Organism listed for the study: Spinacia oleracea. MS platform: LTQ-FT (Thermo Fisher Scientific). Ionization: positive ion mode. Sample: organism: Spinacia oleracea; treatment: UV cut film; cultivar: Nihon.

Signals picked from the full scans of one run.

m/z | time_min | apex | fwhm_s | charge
766.297 | 20.35 | 1.5e4 | 11 | -
983.367 | 20.35 | 1.5e4 | 15 | -
716.273 | 20.35 | 1.3e4 | 20 | -
597.847 | 20.35 | 1.3e4 | 13 | -
649.504 | 20.35 | 1.3e4 | 13 | -
812.421 | 20.35 | 9.7e3 | 32 | -
906.133 | 20.38 | 3.1e4 | 7 | -
851.327 | 20.38 | 2.1e4 | 7 | -
766.196 | 20.38 | 1.5e4 | 13 | -
875.211 | 20.38 | 1.2e4 | 7 | -
359.731 | 20.38 | 1.1e4 | 9 | -
892.212 | 20.38 | 1.1e4 | 17 | -
539.601 | 20.38 | 1.1e4 | 11 | -
215.841 | 20.38 | 1.1e4 | 9 | -
381.036 | 20.38 | 1.0e4 | 51 | -
368.562 | 20.38 | 1.0e4 | 34 | -
750.086 | 20.38 | 8.9e3 | 7 | -
722.269 | 20.38 | 8.6e3 | 9 | -
656.882 | 20.38 | 8.4e3 | 13 | -
614.270 | 20.41 | 2.8e4 | 15 | -
893.215 | 20.41 | 2.5e4 | 17 | -
951.810 | 20.41 | 2.4e4 | 7 | -
793.189 | 20.41 | 2.1e4 | 9 | -
549.904 | 20.41 | 2.0e4 | 11 | -
649.156 | 20.41 | 2.0e4 | 13 | -
521.260 | 20.41 | 1.7e4 | 13 | -
650.067 | 20.41 | 1.6e4 | 9 | -
502.598 | 20.41 | 1.4e4 | 26 | -
895.882 | 20.41 | 1.3e4 | 7 | -
541.282 | 20.41 | 1.3e4 | 16 | -
894.712 | 20.41 | 1.1e4 | 15 | -
957.618 | 20.41 | 1.0e4 | 13 | -
894.589 | 20.41 | 8.7e3 | 16 | -
894.838 | 20.41 | 8.0e3 | 13 | -
713.972 | 20.44 | 2.8e4 | 17 | 1
549.595 | 20.44 | 2.6e4 | 7 | -
1020.531 | 20.44 | 2.5e4 | 13 | -
595.228 | 20.44 | 2.4e4 | 17 | 2
1019.670 | 20.44 | 2.4e4 | 13 | 1
549.673 | 20.44 | 2.1e4 | 15 | -
595.812 | 20.44 | 2.1e4 | 13 | -
538.287 | 20.44 | 1.8e4 | 13 | -
595.638 | 20.44 | 1.8e4 | 11 | -
716.072 | 20.44 | 1.6e4 | 17 | -
755.298 | 20.44 | 1.5e4 | 7 | -
795.190 | 20.44 | 1.2e4 | 26 | 3
359.736 | 20.44 | 1.2e4 | 11 | -
649.412 | 20.44 | 9.5e3 | 11 | -
1189.952 | 20.44 | 8.7e3 | 9 | -
425.277 | 20.44 | 8.2e3 | 15 | -
536.229 | 20.44 | 8.0e3 | 13 | -
982.367 | 20.47 | 1.5e4 | 11 | -
549.518 | 20.47 | 9.3e3 | 17 | -
874.123 | 20.50 | 2.8e4 | 7 | -
549.981 | 20.50 | 1.6e4 | 9 | -
595.814 | 20.50 | 1.3e4 | 15 | 1
873.873 | 20.50 | 9.0e3 | 10 | -
697.293 | 20.53 | 1.9e4 | 8 | -
715.771 | 20.53 | 1.6e4 | 15 | -
651.157 | 20.53 | 1.4e4 | 26 | -
541.283 | 20.53 | 1.3e4 | 8 | -
309.998 | 20.53 | 1.0e4 | 44 | -
963.694 | 20.56 | 1.2e4 | 8 | 3
350.118 | 20.59 | 2.3e4 | 17 | -
633.241 | 20.63 | 2.8e4 | 10 | -
668.278 | 20.63 | 1.9e4 | 8 | 1
267.741 | 20.66 | 2.6e4 | 11 | -
614.257 | 20.66 | 2.6e4 | 21 | -
589.194 | 20.66 | 2.2e4 | 10 | -
502.579 | 20.66 | 1.6e4 | 25 | -
1212.033 | 20.66 | 1.3e4 | 8 | -
825.208 | 20.66 | 8.4e3 | 11 | -
536.271 | 20.66 | 8.2e3 | 14 | -
425.270 | 20.69 | 2.2e4 | 17 | -
394.896 | 20.69 | 2.1e4 | 13 | -
460.711 | 20.69 | 1.9e4 | 17 | -
820.254 | 20.69 | 1.9e4 | 8 | -
368.570 | 20.69 | 1.7e4 | 13 | -
269.139 | 20.69 | 1.5e4 | 11 | -
1412.505 | 20.69 | 1.4e4 | 6 | -
502.607 | 20.69 | 8.1e3 | 15 | -
691.061 | 20.72 | 3.1e4 | 8 | -
552.853 | 20.72 | 2.9e4 | 15 | -
789.775 | 20.72 | 2.5e4 | 36 | -
921.400 | 20.72 | 1.8e4 | 38 | -
803.172 | 20.72 | 1.6e4 | 11 | -
308.001 | 20.72 | 1.1e4 | 13 | -
325.209 | 20.72 | 8.9e3 | 32 | -
394.901 | 20.75 | 1.6e4 | 9 | -
460.716 | 20.75 | 1.6e4 | 7 | -
793.637 | 20.75 | 1.0e4 | 13 | -
368.575 | 20.75 | 9.5e3 | 11 | -
329.085 | 20.78 | 2.2e4 | 6 | -
350.118 | 20.78 | 1.9e4 | 7 | -
1265.444 | 20.78 | 1.7e4 | 6 | 1
857.274 | 20.78 | 1.5e4 | 7 | -
679.150 | 20.78 | 1.1e4 | 7 | -
249.206 | 20.78 | 1.0e4 | 15 | -
695.124 | 20.78 | 9.9e3 | 7 | -
1161.883 | 20.78 | 9.6e3 | 11 | -
